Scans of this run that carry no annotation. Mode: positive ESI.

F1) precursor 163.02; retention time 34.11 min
59.9538	2
65.0023	2
105.0344	22
121.0083	11
139.0184	5
163.0186	100

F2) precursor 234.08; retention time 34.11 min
63.9211	8
111.1197	7
112.0739	8
128.9542	28
144.9937	79
149.0604	12
205.1235	11
234.0770	100

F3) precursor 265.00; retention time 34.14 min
212.8789	3
223.9772	46
241.9883	100
256.0042	23

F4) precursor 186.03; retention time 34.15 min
88.0224	18
139.0187	4
163.0186	100
181.0292	99

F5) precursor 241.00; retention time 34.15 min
52.0075	8
87.9242	12
94.9740	11
107.9601	11
113.1147	13
213.9925	100
223.9779	50
232.0043	58

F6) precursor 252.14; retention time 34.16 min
69.0345	5
77.0449	4
98.9850	100
104.1077	71
132.1021	7
174.9930	8
212.8727	6
241.9885	18

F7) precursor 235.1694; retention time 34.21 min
57.0709	3
128.9538	14
144.9937	4
179.1074	10
235.1700	100

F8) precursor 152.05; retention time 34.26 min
58.0662	14
59.0740	21
64.9342	1
84.9467	1
101.1378	1
152.0478	100

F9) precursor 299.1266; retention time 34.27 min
130.9389	45
153.0139	7
187.0016	100
243.0648	23

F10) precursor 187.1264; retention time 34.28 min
83.0866	15
88.0224	96
105.0487	3
130.9390	6
142.0688	4
163.0184	42
164.0220	9
181.0294	48
182.0327	7
187.1269	100

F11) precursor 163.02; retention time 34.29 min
105.0341	24
121.0085	4
136.9504	4
139.0187	15
163.0186	100

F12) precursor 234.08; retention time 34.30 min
112.0742	11
128.9540	44
144.9934	98
148.0190	9
149.0597	11
174.1051	9
176.8338	8
187.2004	9
205.1231	17
234.0771	100

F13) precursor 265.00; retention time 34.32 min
212.8788	3
223.9773	43
241.9882	100
256.0040	33

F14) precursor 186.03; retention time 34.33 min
83.0864	5
88.0225	24
121.0083	4
139.0183	4
163.0186	100
164.0219	4
181.0293	100

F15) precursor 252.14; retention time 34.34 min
69.0344	5
98.9850	100
104.1076	43
174.9913	8
176.9891	5
223.9771	7
241.9889	25

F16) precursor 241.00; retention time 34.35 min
63.0615	12
90.0433	10
206.7780	12
213.9933	100
223.9772	26
232.0037	50

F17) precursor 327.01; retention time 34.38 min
98.9849	100
174.9926	56
250.9998	20
280.8753	4

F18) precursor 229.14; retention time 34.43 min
55.0553	20
83.0864	100
129.0549	22
139.0461	19
205.1499	24
212.8661	22

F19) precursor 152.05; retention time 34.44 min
58.0662	12
59.0740	16
134.8487	1
152.0478	100

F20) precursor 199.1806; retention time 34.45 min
69.0708	8
74.0974	100
100.0765	29
111.1175	17
175.9861	20
199.1813	70

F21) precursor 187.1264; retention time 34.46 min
83.0864	14
88.0224	99
105.0490	3
130.9390	8
142.0692	4
163.0186	41
164.0217	3
181.0293	39
182.0333	8
187.1269	100

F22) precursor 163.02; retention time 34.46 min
102.0712	2
105.0341	30
121.0084	4
124.8829	3
139.0187	20
163.0188	100

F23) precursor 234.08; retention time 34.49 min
85.8758	7
128.9538	50
144.9935	100
149.0598	18
211.2162	8
234.0762	92

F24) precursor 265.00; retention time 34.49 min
68.0136	3
223.9776	46
241.9883	100
256.0038	30

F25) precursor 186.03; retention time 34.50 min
88.0224	23
121.0085	5
130.9393	4
139.0189	4
163.0186	100
181.0293	93

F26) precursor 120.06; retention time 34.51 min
52.0517	3
57.0417	3
120.0563	100

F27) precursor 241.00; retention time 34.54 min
55.9786	11
78.9865	15
213.9928	100
220.9950	12
223.9781	30
232.0029	26

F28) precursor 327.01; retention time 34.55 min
63.9584	3
98.9849	100
173.9763	3
174.9926	60
251.0004	19
272.8278	3

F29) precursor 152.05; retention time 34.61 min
58.0662	12
59.0740	16
71.0390	1
73.9067	1
76.9371	1
89.0609	1
112.8748	1
152.0477	100

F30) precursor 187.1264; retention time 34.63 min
83.0864	13
88.0224	98
105.0486	3
130.9391	7
139.0189	3
142.0689	3
163.0187	45
181.0292	40
182.0329	3
187.1270	100

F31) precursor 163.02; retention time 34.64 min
74.9171	3
78.9980	2
92.1113	3
105.0338	24
121.0084	11
139.0185	11
163.0187	100

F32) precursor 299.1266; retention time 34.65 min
76.0595	4
130.9388	39
149.1670	3
153.0140	6
187.0017	100
243.0642	18

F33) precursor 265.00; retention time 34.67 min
81.9268	4
223.9773	50
241.9882	100
256.0043	38

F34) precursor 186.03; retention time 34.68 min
88.0224	26
121.0083	4
139.0185	5
163.0186	96
164.0216	4
181.0292	100

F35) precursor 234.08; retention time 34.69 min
68.0981	9
97.9722	9
112.0740	22
128.9544	47
144.9935	100
147.1654	10
149.0597	14
179.1072	17
205.1226	19
234.0769	92

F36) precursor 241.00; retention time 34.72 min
131.9412	13
213.9933	100
223.9772	28
232.0038	34

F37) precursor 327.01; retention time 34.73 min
98.9849	100
174.9925	55
212.8640	4
251.0008	20

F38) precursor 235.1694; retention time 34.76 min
55.9974	2
57.0710	4
128.9541	8
141.0120	2
144.9938	2
179.1074	11
188.2125	2
235.1700	100

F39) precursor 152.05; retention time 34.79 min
58.0663	14
59.0741	17
131.1186	1
152.0478	100

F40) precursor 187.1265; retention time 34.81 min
83.0865	15
88.0224	100
130.9388	7
163.0187	38
164.0218	6
181.0291	35
182.0325	9
187.1268	91

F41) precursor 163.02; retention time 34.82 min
71.0557	2
86.0195	3
105.0342	30
116.1028	3
121.0081	12
139.0188	18
151.0854	3
163.0187	100

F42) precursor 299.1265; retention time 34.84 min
97.9124	4
104.9296	4
122.0780	4
130.9390	55
153.0145	15
171.0583	4
187.0017	100
243.0646	9

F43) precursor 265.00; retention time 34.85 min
58.0855	3
76.0251	3
223.9778	37
241.9881	100
256.0050	36

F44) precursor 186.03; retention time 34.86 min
88.0223	24
139.0190	4
163.0186	98
181.0292	100

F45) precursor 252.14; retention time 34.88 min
95.9583	5
98.9850	100
104.1077	66
132.1022	5
174.9919	8
233.1187	5
241.9871	21

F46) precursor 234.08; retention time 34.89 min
61.9316	8
97.9523	8
111.1304	8
112.0738	12
128.9542	51
144.9934	69
149.0604	10
205.1231	12
234.0777	100

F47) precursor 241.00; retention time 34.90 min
74.0174	15
213.9939	100
223.9780	20
232.0024	51

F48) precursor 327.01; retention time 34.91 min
98.9850	100
174.9927	42
248.1403	3
251.0013	12
303.6984	3

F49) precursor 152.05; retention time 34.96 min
58.0662	11
59.0741	17
116.8815	1
152.0478	100

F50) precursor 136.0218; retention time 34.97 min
87.9902	3
136.0221	100

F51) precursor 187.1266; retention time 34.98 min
83.0866	14
88.0225	98
130.9390	4
142.0694	3
163.0186	36
164.0216	7
181.0296	39
182.0326	7
187.1271	100

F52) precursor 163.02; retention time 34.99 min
105.0342	23
107.0262	3
121.0084	6
139.0187	14
163.0187	100

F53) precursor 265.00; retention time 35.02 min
118.9885	4
125.8622	4
223.9772	43
241.9880	100
256.0040	35

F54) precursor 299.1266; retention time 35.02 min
75.9540	3
82.8954	3
91.9617	4
111.0444	4
130.9391	40
153.0144	7
187.0015	100
188.0032	4
243.0651	21

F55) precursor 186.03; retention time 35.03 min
88.0224	29
121.0081	4
163.0186	92
181.0292	100

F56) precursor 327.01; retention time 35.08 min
98.9848	100
174.9930	46
251.0007	19
327.0113	4

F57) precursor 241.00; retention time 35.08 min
59.8973	3
85.8855	4
212.8756	5
213.9932	32
223.9776	8
232.0035	10
241.0040	100

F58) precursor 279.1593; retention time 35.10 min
57.0710	6
149.0238	100
167.0348	11

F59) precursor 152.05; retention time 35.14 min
58.0663	13
59.0741	20
112.2385	1
114.2256	1
152.0477	100

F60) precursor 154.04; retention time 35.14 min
58.0663	31
59.0740	94
131.9616	23
149.9725	100

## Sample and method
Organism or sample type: Sphingomonas_sp
Instrument: Q Exactive
Preparation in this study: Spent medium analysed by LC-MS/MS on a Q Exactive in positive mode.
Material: spent medium
Treatment: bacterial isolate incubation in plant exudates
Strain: URHD0057
Method: Q Exactive, positive mode, LC-MS/MS
Title: Avena isolates exudates uptake
Tags: Avena, isolates, exudates, uptake
Repository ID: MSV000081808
